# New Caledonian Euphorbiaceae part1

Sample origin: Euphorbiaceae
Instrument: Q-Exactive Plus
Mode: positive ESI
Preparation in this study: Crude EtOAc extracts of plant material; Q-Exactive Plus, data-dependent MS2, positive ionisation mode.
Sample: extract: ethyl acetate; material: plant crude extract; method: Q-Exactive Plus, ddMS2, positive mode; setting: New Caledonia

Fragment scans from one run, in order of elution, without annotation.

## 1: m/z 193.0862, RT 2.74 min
x = { 71.0496, 105.0700, 107.0857, 119.0856, 133.1011, 135.1168, 147.0802, 157.0644, 160.0517, 175.0752, 175.1479, 176.0784, 193.0857 };
int = { 27, 52, 118, 21, 26, 26, 146, 26, 53, 999, 29, 69, 59 };

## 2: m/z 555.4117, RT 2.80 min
x = { 96.0809, 114.0913, 115.0946, 197.1646, 209.1645, 226.1909, 227.1745, 228.1589, 245.1851, 322.2477, 340.2582, 341.2413, 358.2690, 453.3403, 454.3282, 471.3524 };
int = { 60, 999, 51, 41, 120, 49, 110, 409, 88, 42, 49, 184, 79, 37, 38, 37 };

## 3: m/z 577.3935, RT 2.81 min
x = { 95.9765, 114.0915, 142.8710, 492.0732, 528.2172, 577.3926 };
int = { 17, 106, 20, 17, 19, 999 };

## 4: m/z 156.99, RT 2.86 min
x = { 53.9396, 61.0113, 72.9375, 74.9379, 78.9973, 92.9484, 97.0077, 106.9919, 110.0713, 113.9634, 114.9645, 115.9639, 125.0023, 126.9552, 133.9494, 133.9743, 144.9656 };
int = { 71, 25, 42, 196, 109, 58, 283, 647, 57, 39, 30, 677, 999, 110, 46, 156, 32 };

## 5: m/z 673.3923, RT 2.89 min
x = { 80.0288, 90.8865, 114.0914, 185.0416, 467.3478, 511.3380, 512.3416, 673.3907 };
int = { 46, 51, 200, 672, 330, 409, 79, 999 };

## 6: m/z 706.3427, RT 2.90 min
x = { 93.0338, 121.0650, 125.0596, 149.0592, 151.0749, 153.0903, 167.0698, 168.0732, 177.0542, 178.0619, 179.0698, 181.0854, 191.0697, 192.0778, 193.0854, 209.0804, 211.0960, 212.1002 };
int = { 35, 30, 24, 128, 24, 41, 999, 37, 100, 40, 21, 237, 22, 27, 101, 167, 265, 24 };

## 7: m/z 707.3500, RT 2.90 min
x = { 65.0665, 93.0338, 121.0645, 125.0595, 149.0595, 151.0750, 153.0903, 167.0699, 168.0734, 177.0543, 178.0618, 181.0855, 182.0893, 191.0695, 192.0774, 193.0856, 209.0803, 210.0839, 211.0959, 212.0993 };
int = { 28, 36, 35, 20, 126, 23, 34, 999, 128, 109, 43, 260, 35, 27, 28, 118, 169, 26, 272, 41 };

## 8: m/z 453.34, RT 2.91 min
x = { 65.0578, 69.0702, 96.0808, 105.0695, 107.0857, 109.1012, 113.1071, 114.0913, 115.0949, 119.0853, 121.1012, 145.1009, 159.1161, 173.1320, 175.1481, 187.1477, 189.1636, 201.1638, 209.1646, 215.1803, 226.1902, 227.1755, 228.1588, 245.1867, 322.2492, 341.2435, 435.3281, 453.3404 };
int = { 120, 39, 133, 26, 29, 35, 45, 999, 80, 42, 35, 31, 46, 35, 28, 40, 113, 76, 162, 31, 36, 33, 171, 26, 44, 37, 37, 42 };

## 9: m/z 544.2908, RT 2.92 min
x = { 70.0656, 114.0914, 137.0592, 185.1317, 228.1747, 246.1843, 288.1945, 306.2063, 348.2157, 349.2194, 484.2683, 485.2720, 529.2634, 544.2893 };
int = { 6, 12, 9, 12, 56, 21, 22, 32, 129, 6, 287, 48, 38, 999 };

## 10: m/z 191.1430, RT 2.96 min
x = { 61.0112, 67.0547, 69.0703, 71.0496, 81.0701, 85.0651, 93.0702, 95.0492, 95.0858, 97.0650, 105.0699, 105.9629, 107.0856, 109.1012, 119.0853, 121.0647, 121.1011, 123.0804, 131.0853, 133.1009, 135.0803, 145.1007, 147.1165, 149.0958, 149.1325, 150.9507, 173.1321, 191.1426 };
int = { 138, 98, 97, 294, 108, 158, 145, 121, 117, 96, 196, 136, 600, 645, 103, 106, 520, 152, 369, 442, 232, 150, 284, 108, 173, 104, 583, 999 };

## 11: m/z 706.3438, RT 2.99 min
x = { 114.0914, 121.0647, 149.0596, 153.0910, 167.0699, 168.0737, 177.0544, 181.0856, 193.0862, 209.0802, 211.0959 };
int = { 26, 28, 144, 56, 999, 29, 103, 264, 128, 154, 291 };

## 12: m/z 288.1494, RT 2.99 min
x = { 94.0653, 195.0914, 196.0950, 288.1489 };
int = { 106, 999, 88, 643 };

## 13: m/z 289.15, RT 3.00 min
x = { 92.0494, 94.0653, 195.0912, 196.0947, 289.1519 };
int = { 20, 112, 999, 227, 241 };

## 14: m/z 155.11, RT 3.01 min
x = { 67.0547, 72.9376, 90.9479, 95.0857, 109.1012, 113.9637, 114.9657, 131.9740 };
int = { 28, 530, 182, 33, 37, 999, 20, 318 };

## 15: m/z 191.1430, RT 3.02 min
x = { 61.0112, 67.0546, 69.0340, 71.0496, 81.0702, 93.0701, 95.0493, 95.0859, 105.0701, 105.9632, 107.0856, 109.0649, 109.1012, 119.0856, 121.1010, 123.0806, 131.0855, 133.1010, 135.0801, 135.1167, 145.1010, 147.1164, 149.0958, 149.1324, 150.9510, 158.1084, 173.1324, 191.1427 };
int = { 212, 119, 68, 166, 168, 150, 68, 215, 267, 206, 473, 158, 731, 152, 448, 129, 485, 500, 547, 78, 198, 196, 188, 206, 163, 74, 586, 999 };

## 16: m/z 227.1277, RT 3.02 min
x = { 55.0548, 69.0706, 71.0497, 79.0546, 81.0702, 83.0495, 83.0855, 93.0702, 95.0858, 97.1014, 105.0695, 107.0492, 107.0855, 109.1012, 119.0857, 121.1008, 125.0958, 133.1007, 135.1163, 145.1012, 163.1114, 181.9510, 184.0970, 185.1320, 203.9378, 204.9269, 208.9443, 227.1271 };
int = { 107, 167, 103, 117, 153, 116, 90, 152, 366, 191, 89, 120, 433, 163, 121, 188, 119, 95, 999, 460, 918, 93, 83, 99, 307, 92, 101, 180 };

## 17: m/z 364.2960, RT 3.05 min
x = { 60.0562, 67.0550, 69.0703, 70.0655, 72.0561, 79.0546, 81.0702, 93.0701, 95.0855, 97.0651, 107.0856, 109.1012, 112.0874, 114.0913, 135.1166, 194.1649, 195.1680, 212.1753, 328.2738, 346.2015, 346.2845, 347.2880, 364.2954 };
int = { 999, 24, 33, 27, 178, 32, 348, 478, 93, 34, 292, 111, 24, 77, 283, 712, 25, 181, 180, 23, 280, 42, 213 };

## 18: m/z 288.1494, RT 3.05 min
x = { 94.0654, 135.0797, 195.0912, 196.0954, 288.1488 };
int = { 85, 20, 999, 104, 723 };

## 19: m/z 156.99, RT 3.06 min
x = { 53.9397, 72.9376, 74.9379, 78.9974, 90.9479, 92.9483, 97.0078, 106.9920, 110.0713, 113.9640, 114.9665, 115.9640, 125.0024, 126.9552, 133.9499, 133.9742, 142.0773, 144.9657 };
int = { 70, 47, 204, 102, 20, 82, 281, 660, 55, 37, 25, 726, 999, 94, 44, 153, 22, 37 };

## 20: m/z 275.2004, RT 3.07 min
x = { 67.0546, 69.0703, 79.0545, 81.0702, 83.0860, 91.0545, 93.0702, 95.0858, 97.1011, 105.0699, 107.0854, 109.1013, 117.0697, 119.0854, 121.1010, 131.0856, 133.1009, 145.1006, 147.1164, 149.0959, 157.1017, 159.1172, 161.1319, 189.1278, 208.8826, 226.8931, 257.1898, 275.1999 };
int = { 90, 112, 201, 204, 65, 292, 211, 243, 60, 555, 93, 124, 58, 497, 66, 84, 747, 113, 692, 95, 75, 218, 204, 65, 96, 206, 67, 999 };

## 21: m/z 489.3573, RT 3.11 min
x = { 93.0702, 95.0857, 107.0855, 109.1014, 114.0914, 121.1011, 133.1007, 135.1167, 161.1318, 233.1528, 247.1690, 453.3353, 471.3459, 472.3492, 489.3565 };
int = { 30, 29, 41, 30, 72, 108, 26, 33, 21, 21, 21, 113, 999, 239, 30 };

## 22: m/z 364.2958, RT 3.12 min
x = { 60.0562, 67.0547, 69.0703, 72.0561, 79.0546, 81.0702, 83.0861, 91.0546, 93.0701, 94.0734, 95.0858, 97.0650, 107.0856, 109.1013, 135.1167, 194.1648, 195.1683, 212.1754, 346.2847, 364.2947 };
int = { 999, 34, 42, 99, 72, 148, 23, 28, 468, 21, 88, 53, 401, 92, 195, 399, 29, 180, 97, 160 };

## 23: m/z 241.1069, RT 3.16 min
x = { 57.0341, 84.9602, 107.0492, 131.0489, 135.0802, 145.0649, 162.9733, 163.0751, 167.0702, 170.0572, 173.0591, 180.9840, 181.0859, 185.0811, 191.0702, 192.0770, 193.0494, 194.0531, 195.1016, 197.0446, 208.0727, 208.8832, 209.0764, 223.0959, 226.0830, 231.8995, 236.8784, 241.1061 };
int = { 999, 93, 24, 29, 155, 27, 59, 357, 66, 114, 50, 58, 57, 55, 193, 29, 384, 25, 29, 57, 901, 147, 71, 247, 71, 61, 50, 98 };

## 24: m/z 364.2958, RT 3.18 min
x = { 60.0562, 69.0704, 71.0496, 72.0561, 79.0546, 81.0703, 85.0651, 91.0542, 93.0701, 95.0859, 97.0650, 107.0855, 109.1011, 114.0914, 135.1166, 194.1651, 195.1689, 212.1755, 328.2738, 346.2832, 347.2913, 364.2940 };
int = { 999, 32, 24, 125, 68, 166, 404, 22, 464, 80, 37, 287, 70, 77, 304, 471, 31, 179, 67, 125, 20, 177 };

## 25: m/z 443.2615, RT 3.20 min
x = { 64.0780, 64.0817, 114.0914, 369.2106, 400.2884, 443.2611 };
int = { 117, 517, 224, 56, 44, 999 };

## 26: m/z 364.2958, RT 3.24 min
x = { 60.0562, 67.0547, 69.0705, 72.0561, 79.0546, 81.0702, 85.0652, 91.0545, 93.0701, 95.0857, 97.0649, 107.0856, 109.1011, 135.1167, 194.1649, 212.1755, 346.2846, 364.2941 };
int = { 999, 40, 49, 70, 48, 92, 237, 44, 450, 73, 48, 336, 82, 172, 152, 232, 35, 126 };

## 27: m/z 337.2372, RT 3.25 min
x = { 81.0703, 93.0700, 95.0858, 105.0701, 107.0857, 109.1013, 111.0805, 119.0855, 121.1012, 123.1168, 125.0960, 133.1011, 135.0803, 135.1166, 139.0752, 145.1010, 147.1167, 149.0959, 149.1321, 153.0907, 159.1168, 161.0959, 161.1320, 187.1476, 271.2052, 283.2046, 301.2151, 337.2368 };
int = { 175, 149, 245, 108, 342, 235, 142, 165, 301, 163, 105, 168, 999, 232, 159, 109, 291, 210, 155, 164, 106, 115, 169, 99, 99, 120, 99, 328 };

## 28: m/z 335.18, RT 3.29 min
x = { 61.0110, 67.0550, 81.0703, 93.0700, 95.0857, 114.0916, 151.0750, 335.1824 };
int = { 7, 8, 10, 11, 11, 11, 10, 999 };

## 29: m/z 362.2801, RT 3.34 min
x = { 55.0547, 60.0562, 67.0546, 69.0340, 71.0496, 72.0559, 79.0546, 81.0703, 93.0700, 95.0493, 95.0856, 97.0650, 105.0700, 107.0856, 109.0649, 109.1012, 114.0914, 123.0803, 123.1170, 133.1007, 135.1165, 151.1114, 194.1647, 210.1596, 212.1747, 284.1086, 344.2701, 362.2790 };
int = { 38, 567, 118, 454, 38, 120, 56, 431, 508, 156, 132, 64, 62, 492, 606, 162, 116, 162, 299, 224, 157, 999, 297, 343, 58, 41, 194, 391 };

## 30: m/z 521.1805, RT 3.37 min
x = { 107.0491, 121.0284, 167.0699, 170.0721, 186.0676, 200.0830, 201.0903, 229.0856, 231.1010, 248.0819, 262.0984, 263.1056, 290.0936, 291.1001, 293.0799, 307.0962, 308.1028, 319.0956, 322.1201, 323.1263, 336.0971, 337.1073, 350.1167, 351.1214, 353.1006, 368.1245, 369.1252, 383.1487 };
int = { 103, 999, 178, 37, 38, 37, 132, 138, 171, 83, 93, 160, 110, 194, 52, 90, 160, 52, 44, 50, 153, 160, 86, 87, 267, 338, 41, 384 };

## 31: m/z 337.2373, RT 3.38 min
x = { 81.0702, 93.0700, 95.0858, 105.0700, 107.0856, 109.1014, 111.0805, 119.0855, 121.1014, 123.1167, 133.1009, 135.0802, 135.1165, 137.0959, 139.0748, 145.1009, 147.1163, 149.0957, 149.1322, 151.1113, 153.0899, 159.1167, 161.0960, 161.1324, 163.1110, 175.1110, 283.2040, 337.2366 };
int = { 218, 181, 287, 205, 359, 203, 162, 170, 339, 116, 138, 999, 310, 114, 212, 127, 268, 228, 166, 126, 203, 122, 110, 150, 109, 112, 131, 351 };

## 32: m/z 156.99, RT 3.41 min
x = { 53.9397, 72.9375, 74.9380, 78.9974, 88.9526, 92.9484, 97.0078, 105.9553, 106.9921, 110.0713, 113.9637, 114.9654, 115.9641, 116.9718, 125.0024, 126.9553, 133.9499, 133.9744, 144.9657, 151.9605 };
int = { 74, 37, 263, 104, 24, 99, 300, 21, 676, 48, 37, 30, 864, 20, 999, 84, 34, 196, 40, 26 };

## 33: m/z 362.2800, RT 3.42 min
x = { 60.0562, 67.0547, 69.0340, 69.0702, 71.0494, 79.0546, 81.0703, 91.0545, 93.0701, 95.0493, 95.0857, 97.0650, 105.0699, 107.0856, 109.0649, 109.1013, 114.0914, 123.0803, 123.1167, 133.1010, 135.1166, 151.1115, 152.1155, 210.1598, 212.1752, 280.2013, 344.2683, 362.2791 };
int = { 536, 71, 392, 83, 36, 89, 297, 34, 484, 138, 142, 120, 100, 579, 541, 206, 38, 105, 291, 235, 37, 999, 31, 379, 135, 28, 188, 547 };

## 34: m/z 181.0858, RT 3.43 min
x = { 61.0113, 67.0546, 69.0340, 79.0546, 81.0702, 83.0495, 84.9601, 93.0703, 95.0494, 95.0858, 107.0857, 111.0803, 111.9685, 116.9718, 121.0649, 121.1014, 125.0961, 135.0801, 135.1169, 139.0753, 149.0593, 152.9510, 153.0910, 157.0106, 163.0751, 163.1117, 174.9847, 181.0856 };
int = { 16, 14, 16, 17, 43, 80, 42, 86, 18, 49, 66, 18, 20, 79, 102, 108, 36, 83, 41, 15, 42, 18, 90, 38, 100, 31, 83, 999 };

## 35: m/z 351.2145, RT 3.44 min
x = { 69.0704, 81.0703, 93.0700, 95.0855, 97.0652, 97.1014, 99.0808, 102.0581, 107.0014, 107.0857, 111.0806, 114.0912, 119.0854, 135.1167, 146.1209, 259.1105, 351.2135 };
int = { 71, 123, 120, 87, 55, 56, 54, 54, 47, 121, 51, 88, 66, 113, 54, 55, 999 };

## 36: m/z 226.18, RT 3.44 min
x = { 55.0548, 57.0705, 67.0547, 69.0704, 71.0860, 81.0702, 83.0858, 85.0650, 93.0701, 95.0858, 97.0651, 97.1013, 100.0760, 107.0857, 109.1015, 110.0965, 111.0806, 114.0912, 121.1012, 124.1120, 125.0962, 135.1165, 138.1276, 163.1478, 173.1328, 180.1744, 181.1581, 226.1797 };
int = { 299, 211, 222, 374, 137, 681, 794, 101, 235, 563, 184, 548, 152, 474, 132, 98, 201, 161, 417, 191, 111, 98, 117, 523, 133, 999, 155, 328 };

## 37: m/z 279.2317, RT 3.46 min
x = { 55.0548, 67.0547, 69.0704, 79.0546, 81.0702, 83.0858, 93.0701, 95.0857, 97.0650, 97.1012, 105.0698, 107.0856, 109.1012, 119.0856, 121.1011, 123.1168, 131.0854, 133.1009, 135.1167, 137.1324, 145.1006, 147.1166, 149.0231, 149.1322, 161.1322, 173.1318, 261.2204, 279.2314 };
int = { 111, 669, 331, 161, 999, 196, 321, 946, 90, 108, 89, 294, 520, 123, 314, 241, 90, 113, 270, 95, 83, 122, 182, 137, 96, 86, 110, 112 };

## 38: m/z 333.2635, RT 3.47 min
x = { 53.0133, 55.0548, 57.0342, 67.0547, 69.0704, 71.0497, 79.0547, 81.0703, 83.0860, 85.0654, 93.0703, 95.0860, 97.1013, 99.0448, 107.0857, 109.1014, 119.0857, 121.1014, 123.0809, 123.1172, 131.0855, 135.1167, 147.1171, 161.1321, 173.1328, 192.9618, 261.2209, 315.1935 };
int = { 55, 114, 54, 491, 285, 61, 90, 922, 235, 82, 285, 999, 87, 73, 238, 650, 228, 221, 79, 259, 78, 402, 219, 220, 110, 58, 97, 68 };

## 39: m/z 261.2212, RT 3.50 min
x = { 55.0548, 64.0854, 64.0892, 67.0548, 69.0701, 79.0545, 81.0703, 91.0544, 93.0702, 95.0858, 105.0697, 107.0857, 109.1012, 119.0856, 121.1015, 131.0852, 133.1014, 135.1168, 145.1009, 147.1166, 149.1322, 159.1163, 161.1322, 173.1329, 187.1479, 201.1624, 243.2104, 261.2208 };
int = { 119, 187, 557, 492, 131, 394, 650, 227, 657, 605, 228, 579, 403, 322, 585, 323, 408, 581, 367, 359, 302, 262, 344, 180, 111, 110, 353, 999 };

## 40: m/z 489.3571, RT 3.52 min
x = { 81.0702, 93.0701, 95.0857, 107.0857, 109.1012, 119.0856, 121.1010, 123.1167, 133.1012, 135.1170, 145.1011, 147.0807, 147.1169, 149.1321, 159.1170, 161.1322, 163.1479, 165.0909, 173.1319, 175.1479, 201.1268, 215.1435, 233.1535, 273.1856, 435.3257, 453.3385, 471.3488, 489.3578 };
int = { 441, 340, 755, 671, 977, 424, 999, 334, 588, 399, 275, 310, 329, 281, 345, 434, 305, 306, 316, 378, 425, 412, 412, 308, 436, 436, 648, 370 };

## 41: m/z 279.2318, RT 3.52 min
x = { 57.0705, 67.0547, 69.0705, 79.0545, 81.0702, 83.0858, 91.0542, 93.0701, 95.0858, 97.0651, 105.0704, 107.0857, 109.1013, 111.0807, 121.1013, 123.0806, 123.1168, 125.0596, 131.0855, 133.1012, 135.1165, 145.1013, 147.1164, 149.0232, 149.1321, 159.1168, 161.1328, 261.2211 };
int = { 71, 659, 403, 86, 988, 192, 59, 426, 999, 118, 80, 376, 478, 74, 457, 69, 205, 137, 148, 175, 394, 81, 238, 747, 229, 141, 61, 86 };

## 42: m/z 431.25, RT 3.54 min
x = { 86.0603, 95.0857, 107.0852, 121.1012, 165.0899, 270.1246, 300.1352, 301.1406, 310.1558, 341.1710, 358.2004, 359.2043, 386.1952, 387.1985, 416.1646 };
int = { 280, 32, 36, 45, 53, 46, 144, 37, 154, 35, 982, 73, 999, 173, 40 };

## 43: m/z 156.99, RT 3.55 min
x = { 53.9397, 72.9375, 73.9379, 74.9380, 78.9974, 92.9483, 97.0078, 106.9921, 110.0713, 113.9637, 114.9662, 115.9641, 125.0024, 126.9553, 133.9503, 133.9744, 144.9656, 151.9600 };
int = { 59, 57, 25, 299, 103, 106, 293, 620, 57, 49, 36, 989, 999, 86, 43, 237, 28, 22 };

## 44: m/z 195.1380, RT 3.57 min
x = { 55.9350, 61.0113, 67.0547, 69.0704, 79.0547, 81.0339, 81.0703, 83.0493, 85.0288, 90.9480, 91.0546, 93.0702, 95.0857, 97.0650, 105.9171, 107.0857, 117.0700, 118.9248, 121.0649, 121.1010, 131.0857, 133.1010, 135.1167, 136.9353, 149.1323, 159.1166, 177.1272, 195.1377 };
int = { 133, 142, 393, 154, 163, 112, 615, 111, 117, 192, 178, 503, 351, 134, 114, 324, 113, 253, 103, 157, 107, 329, 999, 170, 260, 181, 256, 216 };

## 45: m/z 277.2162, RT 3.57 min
x = { 55.0549, 67.0548, 69.0703, 71.0862, 79.0546, 81.0703, 83.0859, 91.0545, 93.0702, 95.0858, 97.0650, 99.0808, 105.0703, 107.0857, 109.1013, 111.0805, 119.0856, 121.1012, 123.0808, 133.1011, 135.1166, 145.1009, 147.1166, 149.1322, 151.1117, 163.1118, 165.1273, 277.2158 };
int = { 234, 518, 300, 268, 497, 700, 276, 215, 999, 648, 157, 222, 259, 728, 347, 285, 339, 491, 169, 291, 622, 195, 276, 311, 175, 162, 151, 509 };

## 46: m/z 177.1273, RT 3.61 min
x = { 55.9349, 63.9312, 63.9350, 67.0547, 79.0546, 81.0703, 91.0545, 93.0702, 95.0495, 95.0856, 97.0650, 105.0698, 107.0855, 109.0651, 117.0701, 119.0854, 121.1012, 128.9507, 131.0852, 133.1011, 135.0806, 135.1169, 135.9454, 145.0278, 146.9608, 149.1327, 159.1166, 177.1271 };
int = { 60, 99, 91, 81, 93, 181, 84, 301, 52, 86, 58, 76, 142, 30, 124, 62, 120, 161, 152, 183, 46, 86, 95, 48, 50, 117, 356, 999 };

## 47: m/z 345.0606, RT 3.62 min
x = { 89.0600, 121.0286, 285.0391, 286.0108, 301.0341, 312.0264, 313.0338, 314.0384, 315.0131, 329.0289, 330.0363, 331.0399, 345.0599 };
int = { 21, 55, 121, 20, 45, 23, 999, 170, 124, 71, 941, 93, 750 };

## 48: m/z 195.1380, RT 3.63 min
x = { 55.9350, 61.0113, 67.0548, 69.0703, 79.0546, 81.0337, 81.0703, 83.0859, 90.9480, 91.0546, 93.0702, 95.0858, 97.0650, 107.0857, 117.0700, 118.9249, 121.1011, 131.0853, 133.1010, 135.1166, 136.9354, 149.1323, 151.9588, 159.1168, 166.9946, 177.1270, 185.0049, 195.1377 };
int = { 331, 238, 606, 153, 352, 223, 999, 154, 342, 438, 753, 483, 182, 381, 182, 382, 203, 194, 534, 842, 243, 362, 219, 279, 201, 206, 253, 272 };

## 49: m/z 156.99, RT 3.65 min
x = { 53.9397, 72.9375, 74.9380, 78.9974, 90.9478, 92.9484, 97.0078, 106.9921, 110.0714, 113.9638, 114.9656, 115.9641, 125.0024, 126.9554, 133.9499, 133.9744, 142.0774, 144.9657, 148.0180 };
int = { 57, 42, 285, 102, 22, 113, 278, 628, 53, 48, 34, 999, 917, 87, 41, 243, 22, 36, 20 };

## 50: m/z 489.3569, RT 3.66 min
x = { 81.0703, 93.0701, 95.0858, 107.0857, 109.1013, 119.0852, 121.1013, 123.1169, 133.1014, 135.1162, 147.1164, 159.1165, 211.1465, 215.1427, 219.1382, 435.3313, 453.3347, 471.3465, 472.3511, 489.3548 };
int = { 28, 29, 85, 75, 61, 38, 123, 33, 29, 56, 22, 29, 21, 24, 24, 24, 99, 999, 262, 25 };

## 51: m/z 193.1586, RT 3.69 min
x = { 69.0704, 71.0495, 79.0545, 81.0337, 81.0702, 91.0545, 93.0701, 95.0493, 95.0858, 105.0700, 107.0857, 107.9601, 109.0647, 109.1012, 115.0542, 119.0855, 123.0804, 123.1165, 133.0647, 133.1010, 135.1166, 136.1201, 137.0959, 147.1165, 161.0594, 175.1478, 191.0336, 193.1585 };
int = { 106, 48, 63, 67, 113, 77, 525, 54, 128, 344, 460, 51, 159, 73, 45, 228, 56, 53, 312, 249, 999, 57, 101, 75, 360, 193, 182, 290 };
